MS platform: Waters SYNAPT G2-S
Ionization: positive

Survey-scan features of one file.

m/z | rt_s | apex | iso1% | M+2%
402.407 | 16 | 6.0e2 | - | -
706.129 | 28 | 7.8e2 | - | -
782.144 | 28 | 6.8e2 | - | -
781.139 | 33 | 1.2e3 | - | -
194.077 | 34 | 9.4e2 | - | -
366.406 | 38 | 6.3e2 | - | -
614.179 | 42 | 6.2e2 | - | -
348.321 | 45 | 1.1e3 | - | -
530.525 | 48 | 6.8e2 | - | -
705.123 | 51 | 1.5e3 | - | -
403.098 | 51 | 8.5e2 | - | -
287.088 | 51 | 8.2e2 | - | -
689.188 | 55 | 7.6e2 | - | -
705.113 | 56 | 6.4e2 | - | -
780.141 | 57 | 1.2e3 | - | -
429.084 | 57 | 7.1e2 | - | -
761.209 | 59 | 3.5e3 | - | -
341.013 | 61 | 1.2e3 | - | -
614.173 | 62 | 7.3e2 | - | -
474.460 | 77 | 6.8e2 | 38 | -
530.516 | 80 | 6.8e2 | - | -
837.225 | 83 | 6.7e2 | - | -
366.405 | 84 | 7.0e2 | - | -
160.899 | 85 | 9.7e2 | - | -
551.624 | 86 | 1.7e3 | - | -
403.097 | 86 | 7.6e2 | - | -
836.226 | 88 | 1.6e3 | - | -
613.173 | 90 | 1.4e3 | - | -
330.094 | 91 | 6.3e2 | - | -
335.337 | 92 | 6.6e2 | - | -
570.589 | 94 | 8.3e2 | - | -
346.127 | 96 | 6.6e2 | - | -
305.041 | 99 | 7.2e2 | - | -
780.142 | 101 | 1.1e3 | - | -
801.236 | 102 | 1.9e3 | - | -
287.088 | 107 | 6.2e2 | - | -
800.238 | 111 | 2.3e3 | - | -
571.590 | 116 | 6.2e2 | - | -
762.207 | 117 | 1.9e3 | - | -
287.088 | 122 | 7.1e2 | - | -
284.992 | 123 | 6.9e2 | - | -
341.010 | 123 | 6.1e2 | - | -
423.157 | 124 | 8.0e2 | - | -
278.099 | 125 | 7.5e2 | - | -
253.042 | 125 | 6.6e2 | - | -
836.226 | 129 | 1.4e3 | - | -
522.588 | 129 | 8.8e2 | - | -
112.894 | 131 | 1.4e3 | - | -
407.181 | 139 | 6.4e2 | - | -
363.367 | 140 | 6.6e2 | - | -
705.124 | 141 | 1.0e3 | - | -
551.623 | 144 | 1.6e3 | - | -
780.140 | 146 | 1.2e3 | - | -
231.063 | 148 | 1.3e3 | - | -
706.123 | 149 | 8.5e2 | - | -
460.472 | 149 | 8.0e2 | - | -
801.235 | 150 | 1.8e3 | - | -
779.139 | 153 | 1.6e3 | - | -
217.101 | 153 | 6.1e2 | - | -
779.140 | 164 | 1.4e3 | - | -
613.179 | 165 | 6.6e2 | - | -
346.127 | 170 | 6.8e2 | - | -
707.120 | 170 | 6.0e2 | - | -
802.238 | 175 | 8.4e2 | - | -
613.175 | 175 | 6.4e2 | 60 | -
401.211 | 177 | 7.0e2 | - | -
762.208 | 188 | 1.3e3 | - | -
836.219 | 191 | 9.5e2 | - | -
295.125 | 197 | 6.7e2 | - | -
111.090 | 204 | 7.7e2 | - | -
182.188 | 206 | 4.1e3 | - | -
226.177 | 207 | 6.9e2 | - | -
183.191 | 215 | 6.8e2 | - | -
665.574 | 221 | 6.7e2 | - | -
781.139 | 224 | 7.2e2 | - | -
615.393 | 226 | 7.7e2 | - | -
781.147 | 228 | 6.5e2 | - | -
836.228 | 230 | 1.2e3 | - | -
528.508 | 230 | 6.1e2 | - | -
111.090 | 231 | 7.2e2 | - | -
802.235 | 241 | 6.8e2 | 67 | -
144.100 | 255 | 6.5e2 | - | -
150.111 | 263 | 6.5e2 | - | -
269.299 | 266 | 9.6e2 | - | -
615.395 | 268 | 1.4e3 | - | -
393.244 | 269 | 6.9e2 | - | -
279.093 | 273 | 6.6e2 | - | -
287.087 | 273 | 6.5e2 | - | -
688.183 | 278 | 5.9e2 | - | -
611.179 | 280 | 7.5e2 | - | -
269.298 | 289 | 5.9e2 | - | -
800.229 | 292 | 7.9e2 | - | -
420.236 | 294 | 7.5e2 | - | -
530.522 | 301 | 6.8e2 | 27 | -
148.996 | 302 | 6.9e2 | - | -
779.135 | 303 | 8.9e2 | - | -
781.138 | 305 | 7.5e2 | - | -
762.213 | 306 | 7.3e2 | - | -
780.140 | 311 | 9.6e2 | - | -
160.899 | 312 | 8.8e2 | - | -
